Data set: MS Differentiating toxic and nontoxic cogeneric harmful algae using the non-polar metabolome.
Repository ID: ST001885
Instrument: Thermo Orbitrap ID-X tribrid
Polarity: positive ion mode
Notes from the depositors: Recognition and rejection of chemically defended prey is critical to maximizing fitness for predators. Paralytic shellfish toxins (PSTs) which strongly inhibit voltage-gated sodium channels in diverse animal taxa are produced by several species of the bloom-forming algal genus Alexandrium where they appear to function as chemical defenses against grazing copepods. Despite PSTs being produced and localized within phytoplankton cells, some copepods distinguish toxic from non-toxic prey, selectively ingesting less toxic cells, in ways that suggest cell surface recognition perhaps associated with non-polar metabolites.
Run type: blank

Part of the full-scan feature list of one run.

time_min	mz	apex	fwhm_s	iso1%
7.66	393.291	7.0e4	8	-
7.67	842.727	2.9e5	4	47
7.67	1504.364	8.0e4	4	-
7.67	520.436	8.0e4	38	-
7.68	1540.436	4.2e5	4	102
7.68	1364.424	3.6e5	3	131
7.68	1568.488	1.7e5	3	-
7.68	856.742	1.5e5	4	68
7.68	1552.437	9.6e4	4	91
7.68	828.810	7.7e4	3	-
7.68	800.680	7.5e4	4	63
7.68	211.194	7.1e4	9	-
7.68	1483.387	5.8e4	3	109
7.68	617.548	5.0e4	4	-
7.69	1569.489	2.6e5	4	93
7.69	498.901	2.2e5	92	-
7.69	1520.339	1.8e5	4	107
7.69	1505.364	1.2e5	4	73
7.69	294.939	1.1e5	51	-
7.69	1519.339	1.1e5	6	-
7.69	261.131	9.3e4	78	-
7.69	691.418	7.0e4	16	-
7.69	1551.436	6.2e4	4	-
7.69	1945.502	5.5e4	3	100
7.69	682.806	5.3e4	6	-
7.69	444.405	5.2e4	10	-
7.70	1539.436	2.4e5	5	-
7.70	1212.339	8.8e4	3	94
7.70	1213.839	6.9e4	3	90
7.70	250.178	5.7e4	56	-
7.71	1885.535	6.0e4	4	110
7.73	608.877	9.0e4	59	-
7.74	362.926	1.9e5	93	-
7.74	429.240	1.6e5	74	-
7.75	740.677	7.7e4	6	39
7.76	383.331	9.2e4	71	-
7.76	968.770	5.7e4	4	56
7.77	756.690	1.8e5	4	53
7.78	677.551	5.3e5	4	48
7.78	742.675	3.4e5	4	45
7.78	700.627	8.5e4	4	58
7.79	766.692	5.5e4	6	66
7.79	655.569	5.1e4	5	-
7.79	1465.454	4.9e4	3	-
7.79	1466.455	8.4e4	3	66
7.80	1438.443	3.6e5	3	128
7.80	1642.507	2.0e5	4	150
7.80	1613.455	1.8e5	6	-
7.80	422.882	6.6e4	34	-
7.80	1630.491	6.1e4	3	87
7.81	1614.455	3.1e5	5	107
7.81	1593.357	1.5e5	4	123
7.81	1579.383	1.2e5	5	102
7.81	1959.555	7.0e4	4	76
7.82	1557.404	5.6e4	3	112
7.83	754.692	6.2e4	9	47
7.83	1629.492	5.7e4	4	-
7.83	750.794	5.1e4	3	-
7.83	439.426	5.0e4	19	-
7.84	792.708	7.4e4	4	53
7.85	393.291	9.9e4	16	-
7.85	637.697	7.0e4	4	60
7.86	420.885	1.7e5	59	-
7.86	702.864	8.6e4	62	-
7.86	651.713	7.9e4	4	59
7.86	550.592	7.7e4	5	40
7.86	173.449	6.2e4	7	-
7.87	768.744	1.4e5	4	68
7.87	614.819	5.6e4	38	-
7.88	754.729	2.1e5	4	39
7.88	684.650	1.5e5	4	40
7.88	415.273	9.7e4	22	-
7.88	239.225	9.1e4	77	-
7.88	689.606	7.3e4	4	59
7.88	818.724	6.5e4	7	66
7.89	903.915	1.6e5	5	60
7.90	780.708	6.1e4	9	-
7.92	1539.473	5.1e4	3	-
7.92	1512.462	3.5e5	4	127
7.92	1540.474	8.1e4	4	81
7.93	1668.377	1.5e5	5	112
7.93	1667.376	8.5e4	5	-
7.93	1654.402	7.7e4	5	-
7.93	1632.423	6.5e4	4	100
7.93	1694.469	5.9e4	4	-
7.94	1704.510	6.6e4	3	78
7.94	410.856	6.4e4	32	-
7.95	1716.526	1.6e5	4	158
7.95	1700.475	7.3e4	3	113
7.96	686.612	3.6e5	4	52
7.96	756.690	1.8e5	4	61
7.96	1687.474	1.7e5	4	161
7.96	770.706	1.2e5	4	70
7.96	424.897	6.2e4	26	-
7.96	1703.471	5.0e4	4	-
7.97	691.567	3.1e5	4	35
7.97	1653.403	7.7e4	5	-
7.97	158.081	7.3e4	40	-
7.97	1323.867	6.5e4	2	88
7.97	1655.401	6.1e4	6	70
